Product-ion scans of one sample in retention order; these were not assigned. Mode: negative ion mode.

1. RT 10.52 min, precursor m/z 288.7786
126.9044:100

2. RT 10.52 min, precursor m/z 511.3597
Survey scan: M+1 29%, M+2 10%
126.9055:100

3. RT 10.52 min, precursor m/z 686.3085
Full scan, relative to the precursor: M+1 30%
642.5712:31 641.5730:100 528.2159:14 476.2847:12 313.2941:22 312.2910:37 284.9962:16 126.9047:48

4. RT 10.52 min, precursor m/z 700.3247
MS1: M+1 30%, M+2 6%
642.5776:44 641.5731:100 516.2850:7 496.2837:8 477.2761:4 476.2784:4 457.2710:3 456.2743:5 314.2988:4 313.2943:13 312.2910:48 305.0003:6 264.9933:3 126.9055:10

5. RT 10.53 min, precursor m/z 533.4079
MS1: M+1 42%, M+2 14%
475.3857:6 474.3885:34 473.3856:100 126.9044:4

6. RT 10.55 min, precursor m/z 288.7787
126.9055:100

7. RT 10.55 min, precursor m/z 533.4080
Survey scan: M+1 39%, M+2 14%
475.3840:9 474.3874:27 473.3860:100

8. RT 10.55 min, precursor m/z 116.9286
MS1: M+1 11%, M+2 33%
116.9279:100

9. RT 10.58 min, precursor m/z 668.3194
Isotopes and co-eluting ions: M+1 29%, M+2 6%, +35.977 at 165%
611.3333:30 604.4482:32 533.3511:91 313.2923:26 312.2871:29 126.9047:100 116.9277:38

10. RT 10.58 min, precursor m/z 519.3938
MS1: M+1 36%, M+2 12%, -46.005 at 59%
475.3837:14 474.3898:56 473.3886:100 126.9047:9

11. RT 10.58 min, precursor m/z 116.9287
116.9295:100 100.9264:76

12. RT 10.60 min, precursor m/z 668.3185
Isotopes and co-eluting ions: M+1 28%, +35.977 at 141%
533.3535:44 533.1390:33 339.3160:35 312.2899:55 126.9057:100 116.9239:50

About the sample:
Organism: Asparagopsis taxiformis
Instrument: Bruker timsTOF
Material: gametophyte thalli
Sampling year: 2022
Time: Summer
Sample: chromatography: Reversed phase; Phenomenex Kinetex C18 (50 x 2.1mm,1.7um); temp: 30
Data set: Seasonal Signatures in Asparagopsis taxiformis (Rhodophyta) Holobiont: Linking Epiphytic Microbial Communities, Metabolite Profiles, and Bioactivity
